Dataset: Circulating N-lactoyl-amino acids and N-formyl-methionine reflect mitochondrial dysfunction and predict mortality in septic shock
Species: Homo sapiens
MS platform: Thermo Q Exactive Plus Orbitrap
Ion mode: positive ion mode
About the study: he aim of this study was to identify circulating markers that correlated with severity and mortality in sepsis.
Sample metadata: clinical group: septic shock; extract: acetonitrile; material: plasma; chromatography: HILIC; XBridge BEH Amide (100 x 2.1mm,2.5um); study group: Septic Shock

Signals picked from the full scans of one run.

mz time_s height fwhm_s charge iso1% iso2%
191.107 197 2.6e5 27 - - -
256.300 197 1.7e5 85 - - -
71.048 197 1.2e5 10 - - -
385.149 199 3.0e5 21 - - -
117.074 199 2.0e5 10 - - -
300.156 199 8.5e4 7 - - -
284.186 200 2.9e5 11 - - -
288.130 200 1.8e5 7 - - -
102.066 200 1.1e5 11 - - -
182.094 201 2.0e5 4 - - -
72.044 202 2.7e5 6 - - -
255.145 202 2.2e5 6 - - -
124.076 202 2.2e5 5 - - -
312.130 203 5.7e5 10 1 15 -
97.028 203 8.5e4 9 - - -
180.088 204 2.0e5 7 - - -
175.071 204 1.7e5 7 - - -
328.212 204 1.6e5 9 - - -
146.081 204 1.1e5 6 - - -
186.185 204 7.3e4 4 - - -
199.181 204 6.7e4 42 - - -
223.096 206 7.5e5 9 1 14 -
735.500 206 6.5e5 6 1 37 -
416.111 206 6.4e5 19 1 25 -
181.086 206 5.1e5 10 1 8 -
240.071 206 1.6e5 21 - - -
211.071 206 1.4e5 9 - - -
156.077 206 1.3e5 10 - - -
79.006 206 1.3e5 8 - - -
157.061 206 1.2e5 9 - - -
278.069 206 1.2e5 11 - - -
210.134 206 8.6e4 8 - - -
351.066 206 6.9e4 5 - - -
299.237 206 6.6e4 6 - - -
212.074 206 6.4e4 7 - - -
577.405 206 5.7e4 5 - - -
214.090 206 5.1e4 16 - - -
315.134 206 4.8e4 16 - - -
257.150 207 3.3e5 9 1 13 -
229.082 207 2.5e5 9 - - -
314.175 207 2.3e5 7 - - -
181.061 207 2.1e5 10 - - -
133.050 207 1.4e5 7 - - -
83.086 207 1.4e5 5 - - -
160.133 207 1.3e5 9 - - -
174.149 207 9.3e4 10 - - -
760.584 207 6.9e4 16 - - -
166.050 207 6.3e4 14 - - -
241.107 207 6.1e4 7 - - -
152.057 207 5.8e4 6 - - -
125.164 208 4.7e5 5 - - -
139.050 208 2.6e5 10 - - -
159.051 208 2.4e5 9 - - -
111.055 208 1.5e5 47 - - -
79.450 208 1.4e5 9 - - -
127.098 208 1.3e5 5 - - -
164.057 208 8.4e4 9 - - -
223.071 208 5.8e4 5 - - -
239.091 208 4.8e4 14 - - -
258.109 209 4.7e5 11 1 11 -
166.123 209 2.4e5 5 - - -
137.071 209 2.3e5 38 - - -
259.093 209 1.8e5 10 - - -
179.147 209 1.4e5 5 - - -
224.128 209 8.3e4 11 - - -
122.024 209 7.9e4 7 - - -
128.143 209 7.2e4 7 - - -
361.273 209 5.1e4 7 - - -
121.040 209 4.9e4 9 - - -
206.102 209 4.5e4 9 - - -
140.034 209 4.5e4 5 - - -
228.032 212 2.7e5 14 1 11 -
188.128 212 1.7e5 17 - - -
575.369 212 1.4e5 10 1 38 -
163.042 213 8.6e5 9 1 7 -
150.113 213 8.4e5 6 1 6 -
126.066 213 7.7e5 7 1 5 -
149.071 213 3.9e5 14 - - -
603.293 213 2.9e5 5 1 28 -
154.072 213 2.7e5 9 - - -
102.128 213 2.3e5 7 - - -
621.304 213 2.1e5 5 1 32 -
537.366 213 1.1e5 7 - - -
207.049 213 9.5e4 9 - - -
110.071 213 7.7e4 16 - - -
472.306 213 7.2e4 11 - - -
638.330 213 6.9e4 4 - - -
176.092 213 5.9e4 20 - - -
819.072 213 4.4e4 15 - - -
240.159 214 6.9e5 5 - - -
330.227 214 6.0e5 9 1 17 -
298.115 214 3.1e5 9 1 14 -
583.255 214 3.0e5 6 1 41 -
418.107 214 2.1e5 17 - - -
133.032 214 1.8e5 9 - - -
597.303 214 1.1e5 5 - - -
137.060 214 1.1e5 9 - - -
873.075 214 1.1e5 23 - - -
285.027 214 9.4e4 9 - - -
528.263 214 6.1e4 7 - - -
343.006 214 5.6e4 18 - - -
99.044 214 5.5e4 16 - - -
474.322 216 6.3e5 7 1 29 -
112.051 216 3.2e5 9 - - -
182.067 216 2.9e5 9 - - -
528.317 216 1.9e5 7 1 39 -
197.129 216 1.8e5 9 - - -
158.118 216 1.7e5 9 - - -
579.293 216 1.6e5 5 - - -
102.066 216 1.5e5 7 - - -
485.268 216 1.2e5 5 - - -
221.036 216 1.2e5 15 - - -
211.118 216 1.2e5 9 - - -
548.234 216 8.2e4 7 - - -
244.093 216 7.8e4 6 - - -
227.175 216 7.4e4 5 - - -
111.092 216 6.9e4 49 - - -
112.112 216 5.2e4 7 - - -
174.058 216 5.0e4 10 - - -
104.053 216 4.7e4 12 - - -
476.210 216 4.7e4 7 - - -
713.093 216 4.5e4 16 - - -
177.128 217 4.3e5 6 - - -
389.056 217 4.2e5 20 - - -
91.054 217 4.1e5 11 - - -
388.197 217 3.8e5 6 1 16 -
192.069 217 3.2e5 14 1 11 -
127.075 217 1.4e5 12 - - -
328.121 217 1.2e5 7 - - -
193.042 217 1.1e5 15 - - -
167.092 217 1.0e5 9 - - -
337.051 217 1.0e5 17 - - -
150.058 217 1.0e5 12 - - -
83.049 217 1.0e5 15 - - -
149.096 217 9.3e4 13 - - -
234.040 217 7.7e4 24 - - -
130.159 217 6.1e4 69 - - -
371.170 217 6.0e4 5 - - -
449.048 217 5.9e4 18 - - -
195.138 217 4.6e4 15 - - -
259.104 218 1.0e6 7 1 10 -
450.048 218 4.5e5 22 - - -
346.086 218 3.1e5 6 - - -
293.098 218 2.6e5 5 - - -
369.155 218 1.9e5 5 - - -
110.035 218 1.9e5 7 - - -
147.065 218 1.7e5 13 - - -
124.039 218 1.6e5 19 - - -
216.098 218 1.5e5 7 - - -
299.199 218 1.3e5 6 - - -
127.061 218 1.3e5 9 - - -
184.073 218 1.2e5 5 - - -
129.055 218 9.5e4 13 - - -
418.553 218 8.1e4 17 - - -
107.049 218 7.8e4 9 - - -
365.550 218 6.3e4 13 - - -
366.548 218 5.5e4 12 - - -
472.555 218 4.4e4 7 - - -
192.105 218 4.4e4 5 - - -
391.053 219 1.1e6 20 - - -
393.050 219 1.0e6 18 - - -
144.066 219 6.1e5 11 - - -
395.047 219 5.6e5 20 - - -
553.059 219 3.9e5 20 - - -
432.311 219 3.6e5 5 - - -
414.300 219 2.9e5 7 1 26 -
464.192 219 2.4e5 5 - - -
254.103 219 2.3e5 8 - - -
550.063 219 2.1e5 22 - - -
481.218 219 2.1e5 6 - - -
478.197 219 2.0e5 11 1 29 -
158.081 219 1.5e5 18 - - -
285.006 219 1.3e5 9 - - -
283.008 219 1.2e5 9 - - -
369.129 219 1.1e5 7 - - -
301.139 219 1.1e5 10 - - -
219.076 219 1.1e5 7 - - -
412.285 219 7.4e4 5 - - -
111.044 219 7.0e4 19 - - -
142.061 219 6.4e4 33 - - -
141.999 219 5.8e4 7 - - -
207.113 219 5.6e4 5 - - -
168.113 219 5.3e4 13 - - -
158.154 220 1.1e6 5 - - -
118.123 220 5.6e5 31 1 11 -
280.154 220 5.1e5 8 1 17 -
551.062 220 3.2e5 20 - - -
339.048 220 2.5e5 16 - - -
332.243 220 2.5e5 8 - - -
184.061 220 2.0e5 7 - - -
319.165 220 1.9e5 6 - - -
289.041 220 1.7e5 18 - - -
98.060 220 1.7e5 16 - - -
232.043 220 1.5e5 23 - - -
875.072 220 1.2e5 21 1 78 -
430.295 220 1.0e5 10 - - -
417.555 220 7.8e4 11 - - -
549.065 220 7.8e4 13 - - -
71.037 220 7.4e4 13 - - -
392.050 220 6.8e4 15 - - -
226.107 220 6.7e4 21 - - -
113.071 220 6.1e4 39 - - -
713.116 220 4.8e4 15 - - -
136.076 222 1.1e6 5 - - -
177.044 222 1.0e6 20 - - -
266.116 222 7.2e5 5 - - -
287.044 222 5.2e5 18 - - -
283.050 222 5.1e5 18 - - -
83.060 222 3.9e5 12 - - -
171.076 222 3.5e5 6 - - -
101.071 222 2.8e5 10 - - -
344.041 222 2.6e5 18 - - -
92.057 222 2.3e5 5 - - -
219.113 222 2.2e5 6 - - -
102.055 222 1.9e5 11 - - -
128.046 222 1.8e5 13 - - -
148.043 222 1.8e5 6 - - -
397.044 222 1.7e5 18 - - -
230.046 222 1.5e5 20 - - -
310.176 222 1.4e5 16 - - -
609.056 222 1.2e5 13 - - -
872.076 222 1.1e5 21 - - -
311.548 222 7.2e4 15 - - -
241.118 222 6.7e4 12 - - -
870.079 222 6.4e4 12 - - -
313.545 222 5.9e4 11 - - -
364.552 222 5.5e4 7 - - -
140.046 222 4.9e4 10 - - -
173.092 222 4.8e4 8 - - -
499.056 223 1.1e6 15 - - -
74.096 223 1.1e6 6 - - -
179.041 223 9.2e5 20 - - -
304.129 223 9.1e5 5 1 18 -
285.047 223 9.0e5 18 - - -
304.212 223 8.5e5 7 1 16 -
501.053 223 8.0e5 20 1 4 52
497.059 223 7.8e5 21 - - -
127.050 223 6.5e5 10 1 9 -
442.059 223 6.4e5 20 - - -
302.123 223 6.4e5 6 - - -
707.076 223 5.8e5 22 1 9 -
552.060 223 5.2e5 20 - - -
240.102 223 4.9e5 8 1 17 -
554.057 223 4.2e5 21 1 49 41
721.055 223 3.5e5 22 - - -
181.038 223 3.3e5 20 - - -
456.332 223 3.2e5 6 - - -
79.228 223 3.0e5 20 - - -
126.022 223 2.9e5 7 - - -
101.107 223 2.8e5 5 - - -
495.062 223 2.7e5 22 - - -
442.153 223 2.6e5 18 1 23 -
79.006 223 2.6e5 17 - - -
95.024 223 2.4e5 6 - - -
113.035 223 2.4e5 6 - - -
404.101 223 2.4e5 6 - - -
167.107 223 2.3e5 6 - - -
607.058 223 2.3e5 21 - - -
605.061 223 2.3e5 18 - - -
79.450 223 2.2e5 13 - - -
254.114 223 2.2e5 4 - - -
99.055 223 2.0e5 39 - - -
660.064 223 1.9e5 21 - - -
658.066 223 1.8e5 18 - - -
447.051 223 1.5e5 16 - - -
445.054 223 1.4e5 20 - - -
505.048 223 1.4e5 20 - - -
168.033 223 1.4e5 11 - - -
874.074 223 1.4e5 15 - - -
662.061 223 1.3e5 21 - - -
537.320 223 1.3e5 5 - - -
452.045 223 1.3e5 20 - - -
341.045 223 1.2e5 16 - - -
100.039 223 1.2e5 13 - - -
603.064 223 1.2e5 17 1 44 -
235.075 223 1.2e5 6 - - -
79.672 223 1.2e5 21 - - -
205.064 223 1.2e5 7 - - -
78.784 223 1.1e5 21 - - -
723.052 223 1.1e5 15 - - -
664.057 223 8.9e4 7 - - -
145.061 223 8.5e4 10 - - -
88.064 223 8.0e4 22 - - -
312.547 223 8.0e4 11 - - -
103.050 223 7.6e4 6 - - -
443.057 223 6.9e4 12 - - -
712.567 223 6.8e4 12 1 67 62
611.053 223 6.4e4 18 - - -
310.550 223 5.8e4 13 - - -
212.092 223 5.8e4 11 - - -
93.065 223 5.4e4 23 - - -
558.050 223 5.2e4 15 - - -
209.103 223 5.1e4 8 - - -
183.069 223 5.0e4 7 - - -
144.066 224 7.8e5 6 1 11 -
445.595 224 7.0e5 8 2 41 -
203.049 224 5.6e5 4 - - -
114.055 224 4.9e5 16 - - -
76.039 224 3.2e5 12 - - -
160.097 224 2.8e5 6 - - -
159.077 224 2.6e5 12 - - -
217.107 224 2.1e5 6 - - -
152.071 224 2.0e5 11 - - -
146.081 224 1.8e5 6 - - -
141.066 224 1.8e5 15 - - -
207.123 224 1.6e5 5 - - -
174.076 224 1.6e5 6 - - -
418.126 224 1.5e5 5 - - -
272.186 224 1.5e5 8 - - -
190.107 224 1.5e5 7 - - -
153.041 224 1.4e5 11 - - -
138.055 224 1.4e5 10 - - -
198.043 224 1.4e5 6 - - -
262.111 224 1.4e5 5 - - -
172.097 224 1.4e5 15 - - -
153.091 224 1.3e5 8 - - -
120.011 224 1.3e5 23 - - -
500.285 224 1.3e5 5 - - -
175.112 224 9.6e4 5 - - -
316.103 224 9.3e4 4 - - -
118.050 224 8.7e4 11 - - -
152.107 224 8.4e4 10 - - -
155.070 224 8.3e4 33 - - -
126.055 224 8.2e4 12 - - -
173.081 224 8.2e4 7 - - -
185.117 224 8.1e4 8 - - -
224.091 224 8.1e4 4 - - -
107.086 224 8.1e4 7 - - -
131.082 224 7.3e4 13 - - -
184.097 224 7.1e4 5 - - -
185.081 224 7.0e4 17 - - -
171.102 224 6.6e4 6 - - -
95.086 224 6.4e4 16 - - -
164.038 224 6.3e4 5 - - -
271.227 224 6.1e4 18 - - -
105.070 224 5.9e4 16 - - -
157.086 224 5.7e4 7 - - -
153.066 224 5.4e4 31 - - -
154.050 224 5.2e4 16 - - -
141.018 224 5.1e4 12 - - -
199.097 224 4.9e4 25 - - -
81.070 224 4.9e4 26 - - -
345.003 224 4.8e4 21 - - -
113.060 225 1.1e6 5 - - -
315.232 225 6.6e5 6 1 24 -
125.071 225 4.7e5 15 - - -
188.128 225 4.3e5 5 - - -
204.087 225 4.3e5 5 - - -
297.221 225 3.6e5 6 1 21 -
123.055 225 3.6e5 11 - - -
567.164 225 3.1e5 5 1 27 -
550.138 225 3.0e5 5 - - -
255.098 225 2.7e5 4 - - -
351.253 225 2.6e5 8 1 28 -
186.076 225 2.6e5 5 - - -
239.091 225 2.5e5 8 - - -
142.123 225 2.4e5 5 - - -
187.071 225 2.4e5 7 - - -
170.970 225 2.3e5 4 - - -
333.242 225 2.0e5 8 - - -
151.039 225 1.9e5 5 - - -
258.170 225 1.7e5 11 - - -
97.076 225 1.5e5 8 - - -
143.070 225 1.4e5 4 - - -
527.285 225 1.3e5 8 - - -
392.091 225 1.2e5 5 - - -
226.071 225 1.1e5 5 - - -
168.066 225 9.6e4 4 - - -
135.080 225 8.9e4 25 - - -
190.144 225 8.8e4 10 - - -
204.123 225 6.9e4 11 - - -
97.065 225 6.6e4 17 - - -
160.043 225 6.5e4 12 - - -
140.082 225 6.5e4 14 - - -
131.058 225 6.1e4 7 - - -
154.061 225 5.6e4 25 - - -
238.107 225 5.4e4 10 - - -
109.101 225 5.1e4 16 - - -
101.060 225 4.9e4 15 - - -
268.075 226 7.3e5 8 1 12 -
271.093 226 5.1e5 8 1 15 -
434.121 226 1.5e5 5 - - -
175.071 226 1.5e5 8 - - -
230.103 226 5.3e4 7 - - -
175.075 228 8.2e5 5 1 9 -
196.061 228 6.6e5 5 - - -
147.081 228 5.0e5 6 - - -
254.220 228 3.7e5 7 - - -
85.028 228 2.3e5 8 - - -
286.140 228 2.0e5 7 - - -
256.224 228 1.5e5 7 - - -
221.081 228 1.4e5 5 - - -
187.097 228 1.3e5 8 - - -
256.118 228 9.0e4 9 - - -
454.316 228 8.8e4 5 - - -
229.155 228 8.4e4 6 - - -
193.086 228 4.4e4 6 - - -
421.160 229 3.1e5 6 1 21 -
414.054 229 2.3e5 5 - - -
323.171 229 2.3e5 17 - - -
